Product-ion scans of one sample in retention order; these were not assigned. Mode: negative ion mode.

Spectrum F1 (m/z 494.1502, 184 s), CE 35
peaks <- data.frame(mz = c(126.035, 129.046, 225.999, 316.048, 317.762, 380.071, 483.859),
  rel_int = c(44, 41, 52, 100, 51, 45, 64))

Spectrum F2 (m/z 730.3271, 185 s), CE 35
peaks <- data.frame(mz = c(92.977, 100.934, 115.921, 158.976, 201.898, 201.966, 220.111, 280.262, 289.187, 339.225, 457.772, 462.288, 527.545, 552.338, 585.946, 594.385, 684.434, 686.209),
  rel_int = c(29, 100, 36, 97, 34, 33, 27, 34, 35, 29, 38, 97, 29, 78, 35, 69, 92, 30))

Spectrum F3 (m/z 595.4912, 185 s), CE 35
peaks <- data.frame(mz = c(112.985, 156.850, 254.916, 264.320, 283.031, 390.889, 546.460, 595.492),
  rel_int = c(20, 21, 27, 23, 24, 25, 30, 100))

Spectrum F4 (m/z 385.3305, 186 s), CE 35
peaks <- data.frame(mz = c(64.012, 111.866, 112.985, 138.939, 149.962, 180.912, 180.972, 197.072, 248.899, 248.959, 263.292, 385.331),
  rel_int = c(5, 4, 100, 4, 6, 17, 19, 5, 26, 13, 5, 59))

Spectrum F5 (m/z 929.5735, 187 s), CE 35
peaks <- data.frame(mz = c(94.027, 98.969, 104.022, 128.826, 173.082, 210.221, 219.190, 232.945, 244.770, 255.836, 270.321, 359.023, 512.259, 606.770, 653.403, 654.775, 812.073, 929.576),
  rel_int = c(15, 16, 15, 17, 24, 24, 26, 24, 23, 25, 27, 28, 26, 29, 69, 29, 29, 100))

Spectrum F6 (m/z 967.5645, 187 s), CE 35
peaks <- data.frame(mz = c(309.709, 363.891, 450.839, 515.549, 563.344, 566.664, 599.100, 655.418, 908.048),
  rel_int = c(52, 47, 49, 50, 52, 51, 51, 100, 52))

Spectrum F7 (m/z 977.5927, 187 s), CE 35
peaks <- data.frame(mz = c(99.132, 114.994, 177.975, 195.247, 199.185, 214.924, 272.932, 329.148, 348.012, 365.060, 368.953, 386.330, 395.352, 556.693, 560.871, 628.827, 655.419),
  rel_int = c(9, 9, 15, 14, 14, 15, 14, 18, 16, 16, 17, 17, 17, 16, 17, 17, 100))

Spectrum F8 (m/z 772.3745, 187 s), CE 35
peaks <- data.frame(mz = c(96.875, 96.961, 100.933, 109.149, 114.144, 115.920, 126.851, 128.056, 136.890, 158.974, 273.119, 462.286, 508.279, 594.381, 726.480, 730.470),
  rel_int = c(9, 10, 42, 10, 13, 17, 15, 12, 15, 43, 18, 29, 100, 66, 29, 20))

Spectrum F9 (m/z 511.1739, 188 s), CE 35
peaks <- data.frame(mz = c(70.877, 70.879, 102.893, 102.956, 178.037, 225.999, 238.870, 238.930, 268.866, 270.250, 275.331, 315.061, 333.072, 460.358, 465.168, 483.148),
  rel_int = c(20, 19, 18, 45, 18, 21, 21, 31, 21, 21, 17, 36, 100, 20, 58, 19))

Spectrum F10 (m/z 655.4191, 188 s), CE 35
peaks <- data.frame(mz = c(88.073, 114.930, 277.180, 280.138, 341.122, 451.245, 487.283, 655.420),
  rel_int = c(24, 28, 43, 29, 29, 31, 28, 100))

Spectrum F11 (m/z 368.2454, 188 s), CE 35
peaks <- data.frame(mz = c(78.008, 85.969, 156.997, 183.050, 199.044, 224.076, 252.039, 264.035, 266.012, 268.066, 284.702, 296.097, 316.215, 324.092),
  rel_int = c(13, 14, 17, 26, 45, 57, 13, 16, 16, 24, 14, 62, 15, 100))

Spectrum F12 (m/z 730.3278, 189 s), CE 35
peaks <- data.frame(mz = c(87.919, 100.934, 158.975, 208.993, 297.233, 351.298, 369.177, 394.451, 462.289, 552.338, 594.386, 684.436),
  rel_int = c(30, 85, 41, 25, 26, 25, 28, 23, 94, 84, 76, 100))

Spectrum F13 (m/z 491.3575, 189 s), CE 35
peaks <- data.frame(mz = c(71.907, 89.024, 94.001, 100.933, 112.957, 134.044, 135.914, 158.975, 202.239, 287.162, 332.268, 349.948, 358.059, 422.857, 428.134, 443.144),
  rel_int = c(43, 48, 43, 100, 41, 45, 41, 50, 51, 46, 47, 44, 43, 43, 51, 49))

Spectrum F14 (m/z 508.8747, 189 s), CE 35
peaks <- data.frame(mz = c(83.086, 110.071, 128.102, 132.876, 138.874, 174.955, 184.989, 249.734, 304.913, 308.087),
  rel_int = c(25, 27, 31, 29, 25, 94, 28, 27, 100, 30))

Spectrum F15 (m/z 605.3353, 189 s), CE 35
peaks <- data.frame(mz = c(81.886, 85.866, 100.933, 101.887, 115.920, 158.975, 270.101, 412.746, 518.295),
  rel_int = c(17, 17, 75, 16, 39, 100, 15, 18, 16))

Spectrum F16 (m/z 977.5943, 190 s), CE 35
peaks <- data.frame(mz = c(122.009, 129.925, 132.056, 140.856, 162.847, 176.970, 208.075, 212.881, 223.922, 230.965, 313.105, 315.084, 347.220, 442.915, 655.417, 661.668),
  rel_int = c(14, 19, 20, 18, 22, 18, 20, 20, 22, 22, 33, 25, 27, 28, 100, 26))

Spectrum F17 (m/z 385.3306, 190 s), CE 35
peaks <- data.frame(mz = c(75.008, 78.035, 112.985, 121.035, 139.954, 168.138, 180.912, 180.920, 180.972, 248.899, 248.959, 292.738, 366.153, 385.331),
  rel_int = c(6, 5, 100, 4, 5, 5, 19, 6, 15, 20, 6, 5, 4, 47))

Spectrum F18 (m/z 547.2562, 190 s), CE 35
peaks <- data.frame(mz = c(73.970, 184.870, 311.387, 356.142, 404.993, 441.193, 485.759),
  rel_int = c(7, 7, 7, 6, 6, 100, 7))

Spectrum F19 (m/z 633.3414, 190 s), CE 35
peaks <- data.frame(mz = c(111.845, 238.986, 253.784, 281.263, 293.118, 296.864, 597.038),
  rel_int = c(80, 72, 73, 76, 78, 100, 87))

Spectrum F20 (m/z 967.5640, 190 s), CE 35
peaks <- data.frame(mz = c(126.087, 132.127, 133.993, 138.064, 154.190, 229.292, 418.503, 845.635),
  rel_int = c(52, 55, 69, 59, 65, 73, 81, 100))

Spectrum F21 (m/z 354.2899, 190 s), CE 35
peaks <- data.frame(mz = c(113.892, 180.141, 194.937, 245.846, 354.288),
  rel_int = c(18, 16, 16, 17, 100))

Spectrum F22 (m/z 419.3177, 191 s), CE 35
peaks <- data.frame(mz = c(89.024, 142.136, 148.957, 242.972, 284.930, 357.282),
  rel_int = c(100, 24, 33, 23, 26, 52))

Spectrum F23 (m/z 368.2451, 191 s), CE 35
peaks <- data.frame(mz = c(143.127, 146.019, 183.050, 199.045, 224.076, 266.013, 295.219, 296.097, 324.092),
  rel_int = c(12, 13, 15, 24, 59, 13, 16, 56, 100))

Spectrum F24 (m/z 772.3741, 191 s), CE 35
peaks <- data.frame(mz = c(92.876, 100.933, 104.069, 115.920, 125.140, 158.975, 165.120, 166.796, 296.783, 325.118, 332.658, 335.336, 360.673, 443.929, 462.284, 508.279, 726.476, 754.605),
  rel_int = c(19, 74, 18, 35, 24, 100, 29, 29, 36, 31, 39, 32, 33, 35, 38, 39, 52, 36))

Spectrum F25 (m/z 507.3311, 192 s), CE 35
peaks <- data.frame(mz = c(78.099, 128.095, 259.758, 289.933, 355.334, 489.255),
  rel_int = c(72, 67, 78, 77, 100, 85))

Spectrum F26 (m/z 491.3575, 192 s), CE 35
peaks <- data.frame(mz = c(72.869, 80.547, 89.024, 99.252, 107.469, 107.705, 124.375, 125.628, 158.975, 173.407),
  rel_int = c(9, 10, 11, 11, 9, 13, 10, 11, 9, 100))

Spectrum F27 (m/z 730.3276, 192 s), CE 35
peaks <- data.frame(mz = c(100.933, 127.974, 158.975, 223.813, 267.324, 462.287, 552.338, 594.381, 611.085, 684.433),
  rel_int = c(63, 28, 50, 30, 26, 71, 85, 47, 27, 100))

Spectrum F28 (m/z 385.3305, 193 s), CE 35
peaks <- data.frame(mz = c(79.074, 79.083, 112.985, 116.066, 180.912, 180.921, 180.972, 231.911, 248.898, 248.959, 308.010, 316.147, 385.331),
  rel_int = c(5, 4, 100, 6, 17, 6, 15, 5, 25, 6, 5, 6, 47))

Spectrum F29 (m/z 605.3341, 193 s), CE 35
peaks <- data.frame(mz = c(100.933, 115.920, 116.863, 158.975, 165.175, 298.286),
  rel_int = c(100, 26, 16, 87, 18, 18))

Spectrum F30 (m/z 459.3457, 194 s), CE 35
peaks <- data.frame(mz = c(100.933, 102.956, 112.985, 149.060, 186.928, 186.938, 193.050, 254.855, 254.915, 313.989, 322.842, 322.904, 357.921, 393.229, 459.347),
  rel_int = c(16, 12, 12, 22, 80, 20, 14, 14, 50, 12, 12, 20, 11, 14, 100))

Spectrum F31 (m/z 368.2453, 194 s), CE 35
peaks <- data.frame(mz = c(65.909, 156.998, 183.049, 187.078, 192.016, 199.044, 224.076, 252.106, 268.066, 296.097, 324.092),
  rel_int = c(13, 16, 14, 13, 12, 13, 49, 17, 16, 47, 100))

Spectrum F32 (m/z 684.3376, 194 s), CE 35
peaks <- data.frame(mz = c(100.933, 101.868, 112.985, 168.039, 171.105, 201.852, 322.285, 505.319, 506.322, 588.271),
  rel_int = c(34, 33, 100, 34, 35, 37, 34, 36, 40, 39))

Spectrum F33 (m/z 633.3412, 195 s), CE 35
peaks <- data.frame(mz = c(78.103, 263.725, 289.310, 304.137, 310.242, 459.563, 482.857, 587.372),
  rel_int = c(76, 100, 77, 97, 72, 84, 82, 93))

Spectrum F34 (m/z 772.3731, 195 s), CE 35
peaks <- data.frame(mz = c(99.117, 100.933, 115.920, 118.057, 128.045, 158.975, 232.029, 293.796, 433.294, 462.286, 495.674, 518.761, 594.383),
  rel_int = c(27, 100, 42, 34, 32, 81, 52, 51, 50, 69, 59, 50, 78))

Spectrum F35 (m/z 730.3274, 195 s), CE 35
peaks <- data.frame(mz = c(100.933, 115.921, 154.171, 158.975, 273.051, 340.721, 462.285, 552.338, 594.386, 684.438),
  rel_int = c(68, 67, 34, 67, 32, 36, 42, 91, 73, 100))

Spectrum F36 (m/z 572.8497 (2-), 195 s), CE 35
peaks <- data.frame(mz = c(124.030, 147.292, 147.300, 147.311, 147.320, 147.329, 147.338, 147.347, 161.629, 173.408, 229.222, 232.913, 233.850, 306.849, 373.298, 498.636, 526.339, 627.737),
  rel_int = c(13, 21, 22, 55, 27, 26, 18, 15, 13, 100, 14, 17, 14, 15, 18, 19, 22, 16))

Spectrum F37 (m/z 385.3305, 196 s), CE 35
peaks <- data.frame(mz = c(68.903, 112.985, 145.942, 164.066, 180.912, 180.972, 184.004, 248.899, 248.959, 371.857, 374.831, 383.698, 385.330),
  rel_int = c(6, 100, 6, 6, 20, 13, 6, 26, 10, 6, 6, 6, 35))

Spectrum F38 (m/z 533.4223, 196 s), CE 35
peaks <- data.frame(mz = c(145.065, 191.946, 403.684, 524.587, 528.156, 533.422),
  rel_int = c(11, 14, 12, 15, 12, 100))

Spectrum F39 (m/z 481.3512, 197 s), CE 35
peaks <- data.frame(mz = c(75.193, 97.019, 124.437, 126.617, 128.757, 137.353, 170.689, 173.401, 173.411, 210.393, 380.842, 404.228),
  rel_int = c(21, 21, 21, 20, 19, 18, 18, 61, 100, 19, 22, 20))

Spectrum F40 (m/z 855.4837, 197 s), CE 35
peaks <- data.frame(mz = c(94.040, 148.912, 173.160, 302.671, 319.133, 407.881, 453.852),
  rel_int = c(52, 74, 69, 94, 100, 97, 89))

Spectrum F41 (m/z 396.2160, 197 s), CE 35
peaks <- data.frame(mz = c(73.900, 113.883, 191.945, 201.764, 350.283, 351.196, 396.216),
  rel_int = c(4, 5, 6, 6, 5, 12, 100))

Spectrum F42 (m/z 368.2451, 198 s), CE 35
peaks <- data.frame(mz = c(199.043, 224.076, 296.097, 324.092),
  rel_int = c(15, 36, 57, 100))

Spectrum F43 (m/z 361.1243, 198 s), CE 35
peaks <- data.frame(mz = c(61.988, 145.993, 190.236, 193.135, 327.892, 348.236),
  rel_int = c(100, 11, 10, 9, 11, 10))

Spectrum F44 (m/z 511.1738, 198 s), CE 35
peaks <- data.frame(mz = c(102.956, 112.985, 187.800, 238.931, 282.200, 333.071, 381.421, 463.191, 465.168, 478.876),
  rel_int = c(85, 39, 25, 36, 21, 100, 26, 23, 86, 28))

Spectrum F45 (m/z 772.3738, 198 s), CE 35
peaks <- data.frame(mz = c(100.933, 106.906, 115.920, 119.900, 128.066, 158.975, 162.073, 173.831, 238.840, 398.330, 422.713, 459.363, 462.285, 525.236, 594.382, 615.119, 726.478, 758.178),
  rel_int = c(50, 24, 36, 24, 28, 100, 28, 30, 36, 38, 39, 35, 46, 34, 76, 36, 58, 39))

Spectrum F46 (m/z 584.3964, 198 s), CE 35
peaks <- data.frame(mz = c(240.060, 399.346, 434.080, 448.965, 458.925, 531.342, 551.903, 561.679),
  rel_int = c(9, 100, 8, 8, 8, 9, 8, 8))

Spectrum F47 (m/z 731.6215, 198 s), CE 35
peaks <- data.frame(mz = c(100.850, 162.167, 185.023, 217.240, 243.966, 399.349, 409.413, 685.437),
  rel_int = c(10, 11, 11, 9, 10, 100, 10, 23))

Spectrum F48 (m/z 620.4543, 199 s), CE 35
peaks <- data.frame(mz = c(79.893, 253.048, 260.765, 341.216, 445.796, 620.454),
  rel_int = c(12, 15, 15, 16, 14, 100))

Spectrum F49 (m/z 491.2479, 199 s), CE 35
peaks <- data.frame(mz = c(95.996, 99.020, 100.933, 115.920, 120.858, 158.975, 322.113, 331.266, 423.306, 445.353, 459.267),
  rel_int = c(15, 13, 91, 41, 20, 100, 16, 16, 25, 24, 14))

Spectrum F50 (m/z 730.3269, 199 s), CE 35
peaks <- data.frame(mz = c(100.934, 115.921, 132.850, 158.976, 275.217, 283.264, 440.856, 462.288, 501.965, 552.338, 594.383, 684.436),
  rel_int = c(69, 40, 19, 46, 21, 34, 20, 77, 21, 84, 37, 100))

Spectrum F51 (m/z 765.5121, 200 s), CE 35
peaks <- data.frame(mz = c(114.928, 119.974, 144.140, 168.017, 178.912, 182.108, 325.313, 629.520, 719.563, 765.513),
  rel_int = c(4, 4, 4, 4, 5, 6, 7, 7, 7, 100))

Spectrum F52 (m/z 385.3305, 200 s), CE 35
peaks <- data.frame(mz = c(72.917, 96.861, 112.985, 122.011, 147.146, 180.912, 180.919, 180.972, 248.899, 248.960, 268.041, 298.879, 312.666, 385.332),
  rel_int = c(5, 5, 100, 5, 4, 29, 5, 13, 23, 8, 5, 5, 6, 27))

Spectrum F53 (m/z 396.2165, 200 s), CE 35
peaks <- data.frame(mz = c(101.915, 101.931, 122.867, 191.945, 210.933, 257.237, 290.867, 306.002, 352.003, 366.218, 392.331, 396.216),
  rel_int = c(8, 6, 6, 13, 7, 7, 7, 7, 7, 9, 7, 100))

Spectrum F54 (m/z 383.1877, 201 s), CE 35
peaks <- data.frame(mz = c(72.008, 72.894, 84.938, 99.925, 100.933, 108.005, 115.920, 116.928, 135.864, 167.839, 178.897, 371.189, 383.188),
  rel_int = c(2, 2, 6, 11, 11, 2, 5, 41, 2, 2, 2, 3, 100))

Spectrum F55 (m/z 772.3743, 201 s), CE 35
peaks <- data.frame(mz = c(98.978, 100.933, 115.920, 125.884, 134.921, 158.975, 386.825, 444.100, 462.284, 594.382, 637.723, 726.478),
  rel_int = c(9, 35, 35, 11, 12, 46, 16, 17, 62, 100, 19, 65))

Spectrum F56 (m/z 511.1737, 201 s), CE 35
peaks <- data.frame(mz = c(102.956, 112.985, 120.916, 176.114, 238.930, 315.061, 328.869, 333.072, 352.906, 465.168),
  rel_int = c(31, 14, 10, 9, 17, 36, 22, 100, 9, 85))

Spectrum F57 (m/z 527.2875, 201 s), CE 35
peaks <- data.frame(mz = c(71.055, 133.875, 181.234, 186.928, 254.855, 254.916, 257.042, 322.903, 344.895, 359.712, 390.830, 391.232, 412.882, 442.005, 481.283),
  rel_int = c(13, 12, 11, 73, 15, 89, 12, 60, 23, 14, 17, 100, 14, 16, 56))

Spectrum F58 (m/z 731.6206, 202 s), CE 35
peaks <- data.frame(mz = c(152.868, 158.975, 275.175, 283.264, 399.349, 410.930, 424.350, 462.288, 463.291, 473.730, 493.845, 548.684, 552.340, 553.340, 595.389, 669.044, 685.438, 717.026),
  rel_int = c(3, 4, 3, 6, 100, 3, 3, 3, 11, 3, 3, 3, 4, 12, 12, 4, 23, 3))

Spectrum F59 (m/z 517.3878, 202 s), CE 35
peaks <- data.frame(mz = c(73.998, 102.125, 112.985, 164.047, 173.060, 199.944, 206.915, 244.886, 280.187, 312.874, 342.407, 398.316, 413.341, 481.423, 517.388),
  rel_int = c(4, 4, 6, 23, 13, 4, 4, 5, 4, 6, 4, 8, 28, 6, 100))

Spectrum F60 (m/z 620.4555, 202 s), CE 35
peaks <- data.frame(mz = c(94.447, 95.094, 102.182, 107.679, 125.590, 127.290, 137.462, 173.403, 173.412, 209.546, 223.812, 240.538, 620.454),
  rel_int = c(11, 12, 11, 15, 11, 11, 12, 100, 43, 11, 13, 11, 47))

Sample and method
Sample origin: Homo sapiens
Mass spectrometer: Obitrap ID-X Tribrid
Study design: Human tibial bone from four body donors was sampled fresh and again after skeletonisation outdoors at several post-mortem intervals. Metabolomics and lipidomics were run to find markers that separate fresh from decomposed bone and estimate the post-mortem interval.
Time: 790 days post-mortem
Method: HILIC, negative ESI, metabolomics
Material: tibial bone
Clinical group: deceased body donor
Decomposition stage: Skeletonised
Title: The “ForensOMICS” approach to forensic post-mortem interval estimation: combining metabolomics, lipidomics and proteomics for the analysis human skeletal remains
